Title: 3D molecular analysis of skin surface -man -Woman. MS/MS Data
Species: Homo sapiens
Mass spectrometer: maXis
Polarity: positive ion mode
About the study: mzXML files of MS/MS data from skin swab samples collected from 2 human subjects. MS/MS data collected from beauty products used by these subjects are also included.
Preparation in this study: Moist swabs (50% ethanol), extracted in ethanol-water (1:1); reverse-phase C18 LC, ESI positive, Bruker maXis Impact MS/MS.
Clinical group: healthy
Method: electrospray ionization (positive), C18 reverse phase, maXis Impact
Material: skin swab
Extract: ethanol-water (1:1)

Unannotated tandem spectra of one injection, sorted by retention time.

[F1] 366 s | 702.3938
(222.0340 m/z, 53),
(271.1287 m/z, 47),
(272.3196 m/z, 38),
(301.1359 m/z, 88),
(331.2055 m/z, 42),
(354.2460 m/z, 71),
(357.1626 m/z, 40),
(366.1484 m/z, 45),
(391.2389 m/z, 42),
(419.2246 m/z, 49),
(445.2156 m/z, 47),
(451.2793 m/z, 67),
(509.1704 m/z, 37),
(575.0794 m/z, 63),
(641.0922 m/z, 44),
(649.6523 m/z, 47),
(660.3492 m/z, 69),
(691.4297 m/z, 78),
(698.8497 m/z, 41),
(699.1234 m/z, 49),
(699.9130 m/z, 47),
(700.8348 m/z, 100)

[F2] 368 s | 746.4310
(99.0124 m/z, 17),
(158.9607 m/z, 18),
(286.9797 m/z, 21),
(312.1946 m/z, 23),
(332.1769 m/z, 19),
(359.2268 m/z, 18),
(414.2231 m/z, 23),
(475.7880 m/z, 16),
(477.8654 m/z, 17),
(501.1942 m/z, 19),
(503.2906 m/z, 23),
(557.1557 m/z, 24),
(566.3354 m/z, 20),
(618.1450 m/z, 22),
(693.2574 m/z, 22),
(714.8884 m/z, 22),
(743.9424 m/z, 64),
(744.4675 m/z, 20),
(744.5599 m/z, 20),
(744.8539 m/z, 19),
(744.9309 m/z, 21),
(746.4380 m/z, 100)

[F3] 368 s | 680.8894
(125.0973 m/z, 47),
(168.1125 m/z, 39),
(210.1188 m/z, 40),
(215.9987 m/z, 40),
(228.2094 m/z, 43),
(251.0580 m/z, 38),
(272.9079 m/z, 35),
(321.1660 m/z, 35),
(347.1908 m/z, 44),
(386.1768 m/z, 34),
(393.2097 m/z, 43),
(457.1755 m/z, 38),
(470.9251 m/z, 36),
(493.3082 m/z, 31),
(496.2206 m/z, 38),
(571.7860 m/z, 32),
(633.3198 m/z, 55),
(637.1422 m/z, 42),
(641.0468 m/z, 39),
(666.3724 m/z, 34),
(678.3887 m/z, 33),
(680.8962 m/z, 100)

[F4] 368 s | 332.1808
(105.0551 m/z, 5),
(105.0776 m/z, 5),
(149.0598 m/z, 5),
(169.1878 m/z, 5),
(169.2188 m/z, 4),
(169.9523 m/z, 4),
(175.9118 m/z, 4),
(194.1178 m/z, 6),
(216.0075 m/z, 5),
(217.0866 m/z, 7),
(221.0327 m/z, 5),
(223.1861 m/z, 4),
(229.0762 m/z, 5),
(231.8651 m/z, 6),
(235.0429 m/z, 4),
(248.3062 m/z, 6),
(267.1224 m/z, 6),
(287.2057 m/z, 4),
(299.2014 m/z, 5),
(307.2105 m/z, 5),
(330.1920 m/z, 6),
(332.1841 m/z, 100)

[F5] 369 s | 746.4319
(147.1197 m/z, 26),
(162.1129 m/z, 21),
(279.9462 m/z, 23),
(295.2311 m/z, 33),
(339.2369 m/z, 36),
(347.2050 m/z, 22),
(404.2861 m/z, 25),
(434.1438 m/z, 29),
(435.2185 m/z, 21),
(516.4804 m/z, 22),
(541.3295 m/z, 23),
(656.6157 m/z, 23),
(681.3925 m/z, 25),
(709.4230 m/z, 25),
(711.3858 m/z, 25),
(743.4158 m/z, 32),
(743.9250 m/z, 27),
(744.4336 m/z, 30),
(744.4894 m/z, 22),
(744.8641 m/z, 28),
(744.9293 m/z, 30),
(746.4364 m/z, 100)

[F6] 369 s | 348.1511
(95.0775 m/z, 9),
(218.2129 m/z, 55),
(242.8697 m/z, 49),
(279.2573 m/z, 15),
(282.1284 m/z, 31),
(302.9173 m/z, 68),
(309.1776 m/z, 51),
(310.3161 m/z, 57),
(328.3249 m/z, 55),
(346.3329 m/z, 100)

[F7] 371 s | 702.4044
(153.0517 m/z, 12),
(174.9652 m/z, 10),
(213.1182 m/z, 11),
(227.1937 m/z, 15),
(238.9247 m/z, 11),
(263.1942 m/z, 11),
(313.1763 m/z, 11),
(341.2006 m/z, 11),
(360.9904 m/z, 11),
(373.0197 m/z, 11),
(394.7343 m/z, 9),
(473.1647 m/z, 12),
(514.3072 m/z, 12),
(531.3636 m/z, 9),
(540.7966 m/z, 10),
(578.6450 m/z, 12),
(583.2695 m/z, 12),
(608.0271 m/z, 12),
(673.2640 m/z, 11),
(699.3806 m/z, 10),
(700.4067 m/z, 10),
(702.4073 m/z, 100)

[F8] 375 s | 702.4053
(133.0856 m/z, 15),
(175.1048 m/z, 17),
(227.2051 m/z, 27),
(277.1490 m/z, 19),
(365.1354 m/z, 22),
(433.2066 m/z, 15),
(452.2773 m/z, 15),
(575.3701 m/z, 12),
(593.3687 m/z, 13),
(593.6741 m/z, 14),
(637.8502 m/z, 18),
(665.4370 m/z, 16),
(672.4327 m/z, 13),
(680.8925 m/z, 17),
(681.4171 m/z, 14),
(683.4813 m/z, 15),
(687.3998 m/z, 15),
(688.4230 m/z, 20),
(699.4467 m/z, 17),
(699.8754 m/z, 20),
(700.4420 m/z, 16),
(702.4027 m/z, 100)

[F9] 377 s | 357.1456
(93.9550 m/z, 3),
(125.1327 m/z, 18),
(131.0840 m/z, 24),
(135.0790 m/z, 20),
(147.0832 m/z, 33),
(195.9241 m/z, 3),
(270.2506 m/z, 14),
(270.7678 m/z, 3),
(277.8152 m/z, 19),
(280.0456 m/z, 19),
(296.2885 m/z, 22),
(304.0540 m/z, 36),
(306.9622 m/z, 6),
(313.1936 m/z, 27),
(315.1798 m/z, 22),
(332.2079 m/z, 28),
(333.3018 m/z, 11),
(334.1999 m/z, 15),
(352.9242 m/z, 26),
(355.2762 m/z, 18),
(357.1473 m/z, 100)

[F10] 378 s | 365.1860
(163.0745 m/z, 83),
(222.9807 m/z, 38),
(263.1908 m/z, 91),
(266.9594 m/z, 71),
(279.1472 m/z, 57),
(283.0246 m/z, 68),
(283.0614 m/z, 72),
(326.1606 m/z, 54),
(327.1966 m/z, 43),
(341.8846 m/z, 54),
(345.9891 m/z, 100),
(349.1357 m/z, 49),
(350.3006 m/z, 51),
(363.0085 m/z, 20)

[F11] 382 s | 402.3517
(136.9383 m/z, 26),
(141.1272 m/z, 75),
(201.1289 m/z, 57),
(227.0590 m/z, 72),
(279.9791 m/z, 36),
(283.2630 m/z, 89),
(284.2480 m/z, 51),
(288.1572 m/z, 74),
(319.9041 m/z, 32),
(339.7608 m/z, 87),
(355.1338 m/z, 77),
(359.1320 m/z, 53),
(364.7055 m/z, 96),
(377.0782 m/z, 100),
(380.4171 m/z, 85),
(383.2718 m/z, 60),
(400.3851 m/z, 70)

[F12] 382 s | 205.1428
(88.1033 m/z, 57),
(181.9521 m/z, 100)
